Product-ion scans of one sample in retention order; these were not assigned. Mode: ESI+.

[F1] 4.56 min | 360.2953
strong (>30%): 79.0216 282.2788
medium (5-30%): 111.1147 247.2463 283.2844 265.2554 212.2025 240.2636 96.0823 179.1145

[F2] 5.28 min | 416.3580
strong (>30%): 79.0224 338.3415
medium (5-30%): 321.3154 303.3082 95.0856 137.1346 81.0688 121.1047 240.2305 209.1866

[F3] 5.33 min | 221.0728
strong (>30%): 149.1338 221.0706 93.0705 193.0753 107.0853
medium (5-30%): 192.0707 205.1952 91.0561 121.1008 140.0498

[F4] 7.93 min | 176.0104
strong (>30%): 95.0089 116.0057 104.0141
medium (5-30%): 86.0036 146.0080 125.0106 76.9982 86.9939
weak (<5%): 95.9981 77.9875

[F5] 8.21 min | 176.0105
strong (>30%): 95.0093
medium (5-30%): 104.0138 86.0043 116.0066 125.0124 146.0096 96.0019 94.9789 77.0002 107.0010

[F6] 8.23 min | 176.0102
strong (>30%): 95.0096 86.0051 104.0153 116.0051
medium (5-30%): 146.0065 106.9993 125.0112 96.0005 76.9997 107.0152

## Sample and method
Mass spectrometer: Maxis II HD Bruker q-TOF
Preparation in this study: Pooled pure compounds per plate column, analysed by LC-ESI-MS/MS on a Maxis II HD Bruker q-TOF in positive mode with one LC method.
This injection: run type: standard; material: 4,5-dimethylbenzene-1,3-diol
Dataset: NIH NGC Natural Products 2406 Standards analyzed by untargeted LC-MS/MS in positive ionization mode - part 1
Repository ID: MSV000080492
